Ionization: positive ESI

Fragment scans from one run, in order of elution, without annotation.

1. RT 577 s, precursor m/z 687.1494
Product m/z  Abund
87.045  21
99.079  30
108.085  39
117.093  50
137.106  26
157.121  26
175.131  38
195.150  28
233.176  43
253.846  22
302.203  28
448.293  27
505.349  23
621.426  29
667.454  23
667.788  31
668.129  25
679.457  22
683.132  37
683.468  100
683.805  49
685.445  74

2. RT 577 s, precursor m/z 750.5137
Product m/z  Abund
81.032  7
101.096  8
108.085  8
115.074  11
117.094  8
244.163  6
273.189  9
389.251  5
462.324  5
467.302  5
505.331  6
691.477  6
701.470  8
701.808  5
731.159  6
746.178  11
746.501  19
746.840  19
747.175  9
747.518  8
748.526  11
750.508  100

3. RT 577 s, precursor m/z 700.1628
Product m/z  Abund
81.032  10
99.079  13
117.092  37
175.132  36
195.151  15
233.177  13
235.162  11
267.179  12
291.214  10
380.250  14
389.257  11
447.293  21
679.466  13
680.464  12
696.460  17
696.801  59
697.138  100
697.474  73
697.806  20
698.006  11
698.430  11
698.495  18

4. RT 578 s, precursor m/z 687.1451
Product m/z  Abund
81.030  29
99.082  65
108.087  25
115.076  41
117.093  55
137.111  34
157.105  25
157.122  33
166.131  26
175.132  100
185.113  38
215.148  45
233.177  33
319.219  23
505.328  25
621.413  43
667.453  24
667.782  41
683.123  36
683.462  75
683.804  33
685.446  74

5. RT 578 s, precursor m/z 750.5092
Product m/z  Abund
99.079  5
101.097  8
117.093  7
175.137  11
233.172  7
277.178  4
302.204  5
525.850  6
682.124  4
697.159  4
701.814  6
730.827  6
746.177  9
746.503  17
746.837  21
747.047  4
747.175  5
747.516  5
747.848  4
748.500  6
748.837  5
750.508  100

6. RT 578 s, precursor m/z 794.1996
Product m/z  Abund
87.045  7
117.092  10
215.171  8
236.161  7
562.361  7
591.386  7
664.941  7
702.141  8
716.493  7
735.502  7
735.812  9
736.169  7
736.484  8
750.027  7
753.503  7
790.052  7
790.191  7
790.560  14
790.616  9
791.534  7
792.555  22
794.200  100

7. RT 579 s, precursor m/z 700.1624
Product m/z  Abund
87.046  33
99.082  23
108.086  40
115.075  26
117.090  31
137.108  32
157.123  24
166.128  21
175.133  36
233.175  25
273.186  23
380.745  21
389.249  29
563.374  26
679.454  24
696.813  73
696.977  30
697.140  67
697.480  100
697.997  29
698.494  24
700.162  25

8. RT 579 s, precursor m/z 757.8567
Product m/z  Abund
81.029  13
137.108  14
197.115  13
247.827  14
302.209  12
335.218  11
366.225  11
409.264  16
447.288  18
468.294  15
526.335  18
533.347  13
700.787  16
701.474  100
701.811  73
702.140  75
702.483  28
702.795  15
754.841  33
755.161  26
755.511  35
755.837  12

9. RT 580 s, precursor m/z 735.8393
Product m/z  Abund
108.084  7
157.120  7
166.130  7
175.132  12
233.172  8
375.234  7
496.326  8
569.373  7
570.379  8
711.146  8
716.150  13
731.155  9
731.481  15
731.832  34
732.162  29
732.489  10
732.521  8
733.141  10
733.520  16
733.970  7
734.017  8
735.834  100

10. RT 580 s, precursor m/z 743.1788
Product m/z  Abund
81.029  14
99.081  29
175.141  18
223.810  15
244.165  21
379.234  15
409.264  17
419.262  17
496.830  16
668.117  20
686.797  43
687.126  38
709.478  15
716.156  14
737.490  16
739.504  17
740.164  38
740.495  100
740.830  28
741.028  15
741.164  53
741.516  33

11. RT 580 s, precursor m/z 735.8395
Product m/z  Abund
117.090  22
137.108  11
175.133  12
234.179  6
389.242  7
445.289  8
496.336  6
663.441  7
680.486  7
682.108  7
682.139  7
682.466  7
682.809  7
687.145  6
716.157  10
716.475  6
731.501  13
731.833  35
732.168  33
732.496  12
733.843  6
735.832  100

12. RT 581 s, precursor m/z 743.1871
Product m/z  Abund
87.044  17
99.080  32
117.090  72
175.135  25
330.887  17
395.252  27
482.316  35
504.335  20
686.124  24
686.802  52
687.137  78
687.460  43
687.808  35
716.158  18
737.496  23
739.509  24
739.754  30
740.155  44
740.492  100
740.840  25
741.161  37
741.513  34

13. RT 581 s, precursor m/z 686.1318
Product m/z  Abund
87.045  11
99.080  15
108.087  9
115.078  13
117.093  16
157.120  11
166.129  17
175.134  12
186.124  16
195.145  9
195.806  18
447.291  21
505.331  14
667.786  14
677.443  9
679.461  11
682.117  14
682.462  61
682.798  57
683.128  25
683.467  16
686.129  100

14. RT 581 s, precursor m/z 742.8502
Product m/z  Abund
99.081  32
175.133  73
186.125  23
235.166  23
257.833  23
417.262  23
460.294  32
518.349  40
525.341  31
544.386  24
686.118  34
686.801  37
687.139  83
687.468  84
687.817  26
716.477  29
738.482  27
739.494  45
740.168  55
740.500  100
740.818  71
741.159  63

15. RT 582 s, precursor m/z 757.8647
Product m/z  Abund
99.083  16
101.093  19
117.092  26
157.122  21
161.115  17
206.142  13
233.173  16
306.198  13
350.215  14
351.225  15
410.263  13
526.340  18
533.849  15
622.413  15
701.477  90
701.811  100
702.145  68
702.484  21
754.503  16
755.173  35
755.511  25
756.171  15

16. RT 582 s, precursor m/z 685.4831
Product m/z  Abund
108.088  18
115.076  15
117.092  19
137.108  17
166.128  11
175.134  10
186.124  10
195.806  7
215.144  7
233.179  15
273.196  11
445.277  8
505.339  9
621.418  8
667.450  10
679.459  10
682.131  60
682.464  100
682.799  45
683.146  23
683.466  11
685.479  16

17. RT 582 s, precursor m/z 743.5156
Product m/z  Abund
117.091  26
208.139  17
233.175  30
389.251  22
417.279  18
482.310  25
533.352  21
569.370  21
686.456  51
686.802  97
687.131  100
687.470  79
687.813  22
691.480  18
737.492  24
740.158  39
740.496  64
740.833  31
741.160  33
741.456  21
741.526  47
743.514  20

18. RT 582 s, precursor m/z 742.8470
Product m/z  Abund
81.032  27
99.078  23
117.091  47
157.122  24
175.134  38
233.175  38
305.872  23
322.211  21
409.263  20
511.329  22
525.346  21
686.438  25
686.801  62
687.136  63
687.474  100
687.805  23
739.758  30
740.162  32
740.492  67
740.828  55
741.001  36
741.151  36

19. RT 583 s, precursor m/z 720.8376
Product m/z  Abund
99.081  10
115.076  11
175.133  13
233.176  8
247.827  9
371.244  8
389.248  10
417.203  11
505.330  11
563.377  11
667.445  13
667.785  18
701.480  9
703.144  9
716.493  17
716.823  73
717.156  100
717.498  75
717.815  17
718.169  9
719.004  13
720.830  83

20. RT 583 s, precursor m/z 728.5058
Product m/z  Abund
99.082  37
117.089  84
143.105  28
175.136  34
186.132  34
233.179  47
235.164  47
243.159  27
267.176  34
302.215  30
389.251  27
518.339  31
525.338  26
545.368  35
621.420  27
679.460  29
701.824  30
725.150  36
725.494  79
725.820  85
726.155  100
726.479  64

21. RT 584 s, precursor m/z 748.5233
Product m/z  Abund
99.079  17
117.091  47
137.109  19
147.104  18
175.135  26
244.173  22
431.279  22
447.291  23
447.316  17
453.296  17
460.301  18
701.479  23
701.833  25
737.495  18
744.494  21
744.832  68
745.166  81
745.508  100
745.839  93
746.168  85
746.507  80
748.529  82

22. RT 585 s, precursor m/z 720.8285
Product m/z  Abund
115.073  5
117.090  14
175.133  12
186.123  7
203.147  4
273.186  6
301.198  6
389.245  4
667.463  5
667.792  8
701.474  5
702.154  5
716.473  6
716.825  28
717.000  7
717.153  50
717.492  30
717.744  4
717.976  6
718.504  6
718.978  10
720.822  100

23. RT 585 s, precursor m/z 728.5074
Product m/z  Abund
117.092  57
175.135  59
186.130  31
233.177  26
259.172  27
302.201  30
354.909  39
375.242  29
424.769  30
437.288  31
453.293  40
505.334  31
525.358  33
679.460  29
685.447  61
686.431  29
687.482  29
724.480  39
725.484  69
725.815  100
726.154  52
726.491  49

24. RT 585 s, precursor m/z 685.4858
Product m/z  Abund
81.031  32
108.086  27
115.074  35
117.091  79
175.135  40
215.145  27
233.174  58
247.828  27
273.189  25
325.218  40
389.253  30
429.271  26
445.278  30
447.295  37
505.334  40
563.375  39
621.428  26
668.134  31
677.440  24
679.468  37
682.128  36
682.456  100

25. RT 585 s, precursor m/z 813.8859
Product m/z  Abund
101.096  7
103.038  7
117.091  9
197.117  9
267.174  10
291.222  7
438.292  6
477.288  8
555.365  10
612.912  6
686.811  7
701.472  8
735.517  11
739.520  6
764.855  10
765.526  13
809.547  7
809.871  11
810.550  17
811.532  8
812.355  8
813.887  100

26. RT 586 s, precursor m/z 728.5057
Product m/z  Abund
99.083  31
117.088  44
175.131  54
197.117  43
233.177  34
273.189  37
380.257  31
438.277  35
453.295  31
453.800  45
467.301  42
482.317  38
547.360  48
679.451  35
685.957  31
725.488  58
725.530  46
725.823  100
726.018  32
726.144  67
726.492  56
726.815  44

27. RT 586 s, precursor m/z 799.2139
Product m/z  Abund
99.080  5
233.178  9
243.156  4
410.263  5
525.340  5
656.427  4
686.806  5
750.523  10
780.193  4
792.855  4
794.363  4
794.866  17
795.194  24
795.377  5
795.533  9
795.739  4
796.209  6
796.545  8
796.820  6
797.040  6
797.550  16
799.204  100

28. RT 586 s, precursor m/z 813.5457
Product m/z  Abund
101.098  9
108.086  9
175.132  6
233.187  6
245.230  5
273.182  5
305.862  5
403.284  7
409.764  6
506.343  7
559.399  5
598.398  5
612.415  5
699.794  5
701.796  10
735.832  5
795.547  7
809.204  11
809.547  13
811.534  11
811.595  6
813.549  100

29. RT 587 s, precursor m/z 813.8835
Product m/z  Abund
175.132  7
447.290  7
482.826  6
553.355  5
701.807  8
735.501  10
759.849  11
764.850  6
794.855  5
799.219  7
799.876  7
809.877  12
810.225  8
810.547  5
810.590  9
811.045  9
811.548  13
811.615  7
811.896  12
812.047  5
812.240  19
813.883  100

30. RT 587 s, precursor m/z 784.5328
Product m/z  Abund
81.033  6
117.090  15
325.088  6
507.335  7
541.343  6
619.427  6
624.464  6
648.415  6
764.862  12
779.875  6
780.194  25
780.525  25
780.859  17
781.016  6
781.202  6
781.523  8
782.293  31
782.539  28
782.621  6
782.757  9
782.872  18
784.535  100

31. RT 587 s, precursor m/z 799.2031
Product m/z  Abund
99.081  4
117.091  11
175.135  4
195.148  5
449.315  4
640.440  5
687.138  8
687.477  5
750.506  7
794.865  13
795.201  18
795.540  9
795.869  5
796.216  5
796.548  13
796.797  9
796.875  7
797.043  13
797.230  4
797.292  13
797.570  12
799.207  100

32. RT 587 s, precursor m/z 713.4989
Product m/z  Abund
99.079  21
101.095  26
157.121  26
175.134  35
215.150  17
233.173  19
247.830  29
267.178  20
281.850  26
291.219  18
379.228  26
409.263  18
409.772  20
438.282  19
447.307  18
467.310  20
687.134  20
687.475  40
710.808  66
711.148  73
711.481  100
711.815  49

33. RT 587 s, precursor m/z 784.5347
Product m/z  Abund
99.079  10
130.100  9
175.132  13
331.219  8
611.924  10
699.991  7
730.271  7
736.173  7
765.183  10
780.194  32
780.533  54
780.856  33
781.053  10
781.188  12
781.529  15
781.888  13
782.039  16
782.289  14
782.544  21
782.790  13
782.881  18
784.531  100

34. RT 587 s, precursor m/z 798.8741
Product m/z  Abund
117.093  5
175.133  7
244.169  5
311.201  6
393.271  5
686.797  5
701.477  6
750.498  10
753.764  5
769.182  5
794.525  12
794.864  22
795.140  5
795.216  27
795.544  15
795.849  6
796.522  12
796.795  9
797.042  14
797.213  8
797.291  9
798.872  100

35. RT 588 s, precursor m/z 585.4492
Product m/z  Abund
107.070  10
130.101  9
175.129  5
181.196  8
195.145  7
233.076  5
239.091  6
246.927  6
281.295  7
339.181  6
346.878  6
387.245  5
416.186  7
418.903  8
438.782  6
526.821  8
529.416  6
529.481  5
550.415  5
568.630  7
582.349  9
585.451  100

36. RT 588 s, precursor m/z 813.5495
Product m/z  Abund
157.123  7
324.890  5
388.925  6
474.051  6
581.373  5
720.805  5
736.175  6
736.822  6
759.839  6
760.176  5
765.171  7
809.219  8
809.531  8
809.556  11
809.879  7
810.231  5
810.547  7
810.783  7
811.054  6
811.551  7
811.906  14
813.548  100

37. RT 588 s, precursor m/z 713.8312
Product m/z  Abund
81.029  24
99.080  38
115.075  26
117.093  43
157.121  22
175.135  34
301.206  34
302.204  26
429.285  27
438.285  25
438.791  28
496.329  24
525.355  24
679.464  26
687.481  26
687.801  25
710.511  29
710.810  100
711.144  57
711.475  93
711.814  48
712.160  23

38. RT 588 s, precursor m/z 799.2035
Product m/z  Abund
99.080  6
186.123  5
238.813  3
337.255  4
477.334  3
518.332  3
688.115  4
735.832  5
745.511  5
750.170  5
763.663  3
794.871  7
795.200  7
795.536  11
796.524  6
796.810  7
797.047  15
797.216  8
797.295  14
797.450  5
797.552  14
799.205  100

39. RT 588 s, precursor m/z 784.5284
Product m/z  Abund
117.091  4
175.140  5
525.355  4
619.389  5
731.151  12
731.496  6
735.491  5
736.169  4
764.870  5
765.509  6
776.868  5
780.194  10
780.532  24
780.860  10
781.196  6
781.545  9
782.155  9
782.216  6
782.303  7
782.547  11
782.873  5
784.531  100

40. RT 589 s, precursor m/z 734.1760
Product m/z  Abund
81.031  15
108.084  17
115.073  21
157.127  14
166.127  16
173.077  30
195.148  13
282.204  16
425.327  14
429.278  14
583.895  13
679.467  13
686.803  28
730.155  38
730.499  38
730.821  100
731.165  99
731.501  59
731.821  56
732.153  24
732.508  13
734.176  36

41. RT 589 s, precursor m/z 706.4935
Product m/z  Abund
99.081  17
117.092  65
130.100  21
166.130  28
233.177  17
389.250  31
429.276  18
445.270  17
447.291  17
453.280  21
482.316  17
687.143  29
687.479  25
687.805  20
701.818  21
702.153  20
702.478  36
702.814  100
703.148  19
703.482  27
703.992  21
704.814  25

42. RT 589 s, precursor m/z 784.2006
Product m/z  Abund
113.064  5
115.077  5
117.090  10
157.123  7
234.178  6
281.178  5
331.210  5
641.427  6
686.455  6
731.499  5
735.825  6
736.177  6
765.180  6
779.862  25
780.190  73
780.517  31
780.859  26
781.206  6
782.045  18
782.288  11
782.535  17
784.198  100

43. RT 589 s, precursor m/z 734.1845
Product m/z  Abund
81.031  17
102.104  15
117.092  25
175.131  42
302.199  18
389.254  26
447.295  15
547.347  16
651.439  18
691.492  14
709.457  15
729.174  18
730.161  20
730.498  61
730.824  100
731.158  81
731.504  44
731.844  24
732.177  17
732.495  24
732.528  21
734.176  31

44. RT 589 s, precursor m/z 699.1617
Product m/z  Abund
99.083  61
166.129  46
215.142  27
305.203  33
325.221  32
337.901  36
363.909  28
409.258  40
489.310  31
495.324  30
505.338  28
526.348  26
679.477  31
695.447  28
695.958  48
696.129  83
696.465  60
696.808  29
696.961  45
697.136  37
697.220  38
697.486  100

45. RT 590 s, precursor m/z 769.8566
Product m/z  Abund
99.080  6
117.090  5
157.121  5
233.175  5
447.292  5
510.828  6
533.344  6
575.361  5
619.388  5
721.161  5
724.808  5
737.501  6
750.828  5
765.164  5
765.852  33
766.181  32
766.513  11
767.265  6
767.522  11
767.881  5
768.051  6
769.855  100

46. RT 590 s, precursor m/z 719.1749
Product m/z  Abund
90.066  9
99.079  8
108.091  9
115.074  15
117.089  20
157.121  12
175.133  19
186.123  13
233.174  13
237.159  9
257.177  9
272.173  9
273.181  11
305.872  11
701.808  14
715.491  8
716.152  100
716.271  8
716.487  92
716.823  39
717.151  24
717.492  20

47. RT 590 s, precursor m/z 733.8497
Product m/z  Abund
81.033  17
87.045  22
166.130  23
175.136  32
186.120  17
197.115  16
206.142  17
235.163  17
363.919  17
447.294  23
505.339  24
621.409  21
679.451  27
687.140  27
687.814  18
699.749  17
729.975  22
730.159  72
730.492  80
730.822  100
731.162  75
731.497  78

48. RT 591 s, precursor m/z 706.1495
Product m/z  Abund
99.082  4
108.085  9
117.092  12
166.129  6
175.132  5
186.124  7
233.175  6
273.695  4
409.255  4
505.333  5
686.803  12
687.135  6
687.467  11
698.817  5
702.149  21
702.482  46
702.813  19
703.153  14
703.487  4
703.832  5
704.538  5
706.146  100

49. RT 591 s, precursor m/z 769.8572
Product m/z  Abund
117.093  10
166.128  8
233.178  5
338.254  5
563.387  6
583.385  7
716.144  5
750.185  6
750.506  19
750.852  6
751.500  5
753.265  5
765.544  5
765.847  28
766.185  23
766.507  11
767.545  8
767.794  7
767.873  9
768.023  5
768.211  8
769.857  100

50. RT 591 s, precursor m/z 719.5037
Product m/z  Abund
99.083  17
101.099  31
117.092  24
157.129  13
175.132  30
186.120  27
306.207  14
331.204  19
363.909  16
448.296  18
679.456  14
680.453  15
713.497  14
716.154  66
716.483  100
716.630  16
716.827  70
716.950  13
717.160  52
717.478  43
717.974  18
719.503  31

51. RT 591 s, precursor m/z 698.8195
Product m/z  Abund
115.077  24
117.091  32
157.124  31
186.122  16
233.172  30
301.200  25
380.253  30
407.250  15
408.261  18
437.275  18
447.292  14
466.294  16
467.306  18
495.330  24
524.338  15
621.416  20
679.462  21
696.131  44
696.465  100
696.709  15
696.803  43
697.141  56

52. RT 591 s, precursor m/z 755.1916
Product m/z  Abund
89.061  11
175.132  13
233.181  14
301.200  11
395.253  12
410.267  12
505.344  12
695.456  11
701.470  29
701.800  31
702.138  28
735.501  19
735.846  19
750.833  36
751.180  100
751.516  69
751.850  31
752.177  14
752.508  14
753.181  13
753.266  39
753.521  61

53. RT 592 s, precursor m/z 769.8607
Product m/z  Abund
99.080  6
117.089  8
157.119  3
243.155  4
313.201  3
402.259  3
706.488  3
716.816  3
750.163  5
750.507  4
750.846  4
765.500  4
765.858  19
766.187  17
766.521  6
766.844  4
767.182  3
767.533  8
767.872  8
768.070  4
768.200  16
769.856  100

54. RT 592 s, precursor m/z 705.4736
Product m/z  Abund
81.032  5
99.081  5
108.087  7
117.093  6
186.125  4
204.154  4
215.156  5
233.175  9
291.216  4
438.282  3
563.374  4
687.139  4
687.472  4
701.473  12
701.811  100
701.881  6
702.145  79
702.479  36
702.823  15
703.007  4
703.146  5
705.475  40

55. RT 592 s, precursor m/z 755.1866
Product m/z  Abund
101.081  8
108.083  13
175.134  8
233.165  7
262.019  7
383.920  10
429.281  8
511.334  9
701.815  28
702.140  23
714.471  8
735.495  19
735.827  18
736.166  11
751.176  100
751.513  67
751.846  27
752.017  7
753.025  23
753.270  23
753.508  22
755.181  64

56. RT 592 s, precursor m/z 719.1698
Product m/z  Abund
115.074  22
117.093  37
186.124  14
215.149  15
233.173  16
320.885  13
445.271  15
447.289  19
505.307  16
505.345  20
525.346  16
549.354  17
564.404  15
621.419  17
714.165  15
715.490  27
716.152  100
716.484  67
716.823  51
717.155  53
717.521  27
719.163  13

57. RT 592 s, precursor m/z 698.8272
Product m/z  Abund
101.095  37
117.090  34
175.134  33
186.120  16
243.157  22
247.827  16
380.248  17
408.258  18
437.273  21
445.272  24
467.311  23
467.805  17
505.332  17
694.990  18
695.479  16
696.136  88
696.466  100
696.571  23
696.708  31
696.801  61
696.985  28
697.133  67

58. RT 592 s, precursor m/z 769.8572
Product m/z  Abund
117.093  3
137.109  6
166.129  3
175.130  4
195.803  3
215.154  3
305.872  3
562.360  4
687.481  4
732.166  3
750.516  3
765.520  6
765.861  13
766.185  14
766.515  4
766.856  4
767.520  5
767.639  3
767.863  8
768.021  5
768.209  8
769.855  100

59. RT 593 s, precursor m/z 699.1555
Product m/z  Abund
87.043  26
102.095  17
115.075  34
117.090  44
157.122  23
175.136  21
243.157  17
247.831  19
331.218  25
341.212  18
380.243  18
408.253  18
438.287  25
466.300  20
495.322  19
696.129  52
696.469  100
696.702  30
696.793  49
696.968  27
697.136  41
697.484  45

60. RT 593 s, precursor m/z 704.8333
Product m/z  Abund
87.044  4
99.080  5
108.086  5
117.090  5
157.121  5
175.132  9
186.124  5
195.151  4
367.249  3
389.250  4
563.371  4
663.688  3
686.803  6
687.137  4
688.955  3
701.479  89
701.812  100
701.902  6
702.146  72
702.481  35
702.808  13
703.154  7
